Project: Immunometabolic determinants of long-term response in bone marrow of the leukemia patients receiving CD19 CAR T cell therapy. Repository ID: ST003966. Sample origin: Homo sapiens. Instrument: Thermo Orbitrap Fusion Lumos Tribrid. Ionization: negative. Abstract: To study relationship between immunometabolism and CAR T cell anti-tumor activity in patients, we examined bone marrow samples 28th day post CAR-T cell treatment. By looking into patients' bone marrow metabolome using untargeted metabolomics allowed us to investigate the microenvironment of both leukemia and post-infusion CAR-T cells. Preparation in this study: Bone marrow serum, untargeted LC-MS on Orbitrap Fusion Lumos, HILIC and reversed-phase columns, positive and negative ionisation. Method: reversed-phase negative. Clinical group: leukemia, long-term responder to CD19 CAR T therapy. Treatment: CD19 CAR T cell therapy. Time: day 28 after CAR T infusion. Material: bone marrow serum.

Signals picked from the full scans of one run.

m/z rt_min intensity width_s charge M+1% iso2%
137.8990 13.57 2.3e5 14 - - -
348.8594 13.57 1.9e5 23 - - -
161.0456 13.57 1.8e5 105 - - -
135.9020 13.58 7.2e5 16 - - -
424.1146 13.58 5.0e5 9 1 19 37
420.8415 13.58 4.0e5 18 - - -
219.8455 13.58 3.8e5 18 - - -
274.8587 13.58 2.1e5 29 - - -
342.8249 13.58 2.1e5 17 - - -
303.9136 13.58 1.9e5 17 - - -
265.8509 13.58 1.9e5 17 - - -
170.8333 13.58 1.9e5 23 - - -
189.8696 13.58 1.7e5 6 - - -
511.7924 13.58 1.5e5 10 - - -
414.0858 13.59 4.7e5 8 1 23 74
252.9163 13.59 4.4e5 12 - - -
197.9024 13.59 3.1e5 12 - - -
466.7948 13.59 2.2e5 21 - - -
122.8941 13.59 2.2e5 14 - - -
223.9018 13.59 1.7e5 12 - - -
420.7896 13.59 1.6e5 23 - - -
242.8875 13.60 2.5e5 8 - - -
174.9263 13.62 2.0e5 10 - - -
219.8626 13.62 2.0e5 10 - - -
494.7898 13.63 2.0e5 21 - - -
241.9136 13.63 1.9e5 8 - - -
165.8945 13.64 3.6e5 13 - - -
130.9365 13.64 2.7e5 11 - - -
116.9232 13.64 2.3e5 5 - - -
475.7690 13.64 1.9e5 14 - - -
163.8975 13.65 9.7e5 14 - - -
121.9046 13.65 4.7e5 13 - - -
213.9186 13.65 2.4e5 9 - - -
120.9076 13.66 1.6e5 12 - - -
116.9214 13.69 1.7e5 10 - - -
294.8308 13.69 3.2e5 22 - - -
231.8849 13.69 2.4e5 10 - - -
290.8538 13.70 7.2e5 19 - - -
407.7816 13.70 5.9e5 14 - - -
246.8639 13.70 3.0e5 19 - - -
174.8640 13.70 1.7e5 21 - - -
117.9190 13.71 1.5e5 20 - - -
212.9108 13.72 5.7e5 9 - - -
358.8413 13.72 1.8e5 13 - - -
116.9308 13.78 6.5e5 8 - - -
273.8272 13.78 2.1e5 5 - - -
261.7753 13.78 1.8e5 5 - - -
225.7986 13.78 1.7e5 5 - - -
265.8509 13.78 1.7e5 3 - - -
263.7723 13.78 1.5e5 5 - - -
125.8732 13.79 1.1e6 3 - - -
241.7936 13.79 1.0e6 3 - - -
162.8391 13.79 1.0e6 3 - - -
160.8421 13.79 1.0e6 3 - - -
153.8686 13.79 9.0e5 5 - - -
295.7365 13.79 9.0e5 3 1 15 -
157.8631 13.79 8.6e5 4 - - -
257.8193 13.79 7.3e5 3 - - -
255.8223 13.79 7.2e5 3 - - -
251.8223 13.79 6.8e5 5 - - -
193.8157 13.79 6.7e5 3 - - -
243.7905 13.79 6.6e5 3 - - -
155.8657 13.79 6.5e5 5 - - -
127.8702 13.79 6.4e5 4 - - -
279.7672 13.79 5.4e5 3 - - -
277.7702 13.79 5.4e5 3 - - -
159.8602 13.79 5.3e5 3 - - -
161.8500 13.79 4.9e5 3 - - -
219.8455 13.79 4.4e5 3 - - -
404.0570 13.79 4.3e5 6 1 17 107
179.8412 13.79 4.2e5 3 - - -
163.8470 13.79 4.2e5 3 - - -
177.8449 13.79 3.8e5 2 - - -
306.7501 13.79 3.4e5 6 1 21 44
164.8362 13.79 3.1e5 3 - - -
181.8378 13.79 3.1e5 3 - - -
174.8872 13.79 2.8e5 4 - - -
221.8425 13.79 2.8e5 3 - - -
203.8445 13.79 2.8e5 3 - - -
259.8162 13.79 2.5e5 3 - - -
280.8248 13.79 2.3e5 13 - - -
253.8194 13.79 2.3e5 5 - - -
281.7642 13.79 2.2e5 3 - - -
214.8325 13.79 2.2e5 4 - - -
122.8941 13.79 2.0e5 4 - - -
368.7499 13.79 1.8e5 5 - - -
242.7936 13.79 1.6e5 2 - - -
165.8440 13.79 1.6e5 3 - - -
314.7581 13.79 1.5e5 5 - - -
301.8050 13.79 1.5e5 8 - - -
236.8352 13.79 1.5e5 5 - - -
224.8271 13.80 1.8e5 5 - - -
275.8241 13.80 1.7e5 5 - - -
319.8098 13.80 1.5e5 5 - - -
341.7190 13.81 1.1e6 5 1 23 70
323.7528 13.81 4.1e5 6 1 28 36
406.6757 13.81 2.3e5 6 1 35 47
222.8300 13.81 1.9e5 5 - - -
339.7240 13.81 1.9e5 5 - - -
423.6783 13.82 4.2e5 6 1 38 38
441.6446 13.82 1.6e5 5 - - -
137.8919 13.82 1.6e5 15 - - -
136.8917 13.83 1.2e6 16 - - -
173.8713 13.83 3.9e5 18 - - -
285.7809 13.83 2.8e5 6 - - -
162.9825 13.83 2.3e5 69 - - -
254.8519 13.83 1.7e5 9 - - -
236.8171 13.83 1.6e5 5 - - -
387.7013 13.84 1.2e6 5 1 33 11
416.7044 13.84 8.9e5 4 1 38 20
338.7611 13.84 8.7e5 5 1 33 10
218.8525 13.84 8.2e5 5 - - -
487.6267 13.84 6.3e5 3 1 46 25
299.7764 13.84 6.3e5 4 1 28 9
314.7845 13.84 5.3e5 5 - - -
259.8559 13.84 4.7e5 16 - - -
234.8200 13.84 4.2e5 5 - - -
135.8948 13.84 4.1e5 16 - - -
438.6867 13.84 4.0e5 4 1 45 24
161.9137 13.84 3.9e5 5 - - -
133.9236 13.84 3.4e5 7 - - -
333.7814 13.84 3.2e5 5 1 21 -
201.8590 13.84 3.1e5 5 - - -
385.7065 13.84 2.9e5 4 1 24 -
396.7169 13.84 2.4e5 5 1 39 47
200.8512 13.84 2.4e5 15 - - -
184.9160 13.84 2.2e5 18 - - -
283.7814 13.84 2.1e5 6 - - -
485.6320 13.84 2.0e5 3 1 37 -
455.6890 13.84 2.0e5 5 1 43 -
142.9290 13.84 2.0e5 18 - - -
516.6295 13.84 1.8e5 3 - - -
414.7098 13.84 1.7e5 4 1 31 -
298.7877 13.84 1.6e5 5 - - -
383.7073 13.84 1.6e5 5 - - -
399.7015 13.84 1.5e5 3 - - -
224.8613 13.84 1.1e6 14 - - -
361.7764 13.84 6.1e5 5 1 27 -
257.8566 13.84 5.7e5 15 - - -
101.9338 13.84 5.3e5 8 - - -
145.9237 13.84 4.8e5 9 - - -
212.9108 13.84 4.4e5 10 - - -
246.8865 13.84 4.3e5 19 - - -
324.7866 13.84 4.1e5 5 1 30 -
257.8466 13.84 3.7e5 6 - - -
433.7066 13.84 3.3e5 6 1 33 17
450.7092 13.84 2.6e5 5 1 30 -
312.8356 13.84 2.5e5 6 - - -
355.7634 13.84 2.3e5 6 1 25 -
198.8623 13.84 2.2e5 11 - - -
318.8169 13.84 2.1e5 6 - - -
384.7661 13.84 2.1e5 6 - - -
222.8662 13.84 2.0e5 8 - - -
233.8562 13.84 2.0e5 9 - - -
533.6319 13.84 2.0e5 4 1 34 34
296.7919 13.84 1.9e5 5 - - -
394.7561 13.84 1.9e5 6 - - -
357.7821 13.84 1.9e5 6 - - -
235.8518 13.84 1.8e5 19 - - -
504.6290 13.84 1.6e5 5 1 48 -
215.8593 13.84 1.5e5 5 - - -
378.7785 13.85 5.9e5 24 1 17 -
311.8336 13.85 4.1e5 23 - - -
113.9264 13.85 2.5e5 18 - - -
225.8614 13.85 2.3e5 9 - - -
329.8386 13.86 5.1e5 22 - - -
446.7662 13.89 2.3e5 17 - - -
156.9965 13.91 4.3e5 6 - - -
341.7889 13.91 1.8e5 17 - - -
159.8602 13.92 2.0e5 61 - - -
309.8567 13.92 1.5e5 24 - - -
101.9412 13.93 7.7e5 6 - - -
498.7842 13.94 2.7e5 21 - - -
130.9365 13.94 1.9e5 19 - - -
469.7815 13.94 1.6e5 19 - - -
305.8608 13.94 1.5e5 25 - - -
213.9186 13.95 2.0e5 11 - - -
307.8562 13.98 1.0e6 26 1 7 -
336.8588 13.98 1.9e5 26 - - -
114.9517 13.99 6.1e5 7 - - -
356.8306 13.99 2.8e5 30 - - -
136.9098 13.99 1.7e5 62 - - -
461.7948 13.99 1.7e5 37 - - -
320.8867 13.99 1.5e5 58 - - -
420.8416 14.00 4.6e5 31 1 13 -
257.9136 14.00 1.7e5 61 - - -
342.8250 14.00 1.7e5 25 - - -
101.9412 14.01 7.2e5 25 - - -
227.8945 14.01 5.2e5 42 - - -
163.9415 14.01 2.1e5 46 - - -
199.8986 14.01 1.5e5 50 - - -
215.8685 14.02 1.1e6 61 - - -
285.9086 14.02 4.0e5 59 - - -
197.9026 14.02 2.7e5 52 - - -
350.8584 14.02 2.3e5 23 - - -
125.8732 14.03 4.6e5 61 - - -
217.8656 14.04 6.7e5 61 - - -
365.8844 14.04 2.7e5 43 - - -
205.9358 14.04 1.6e5 40 - - -
303.9137 14.04 1.6e5 52 - - -
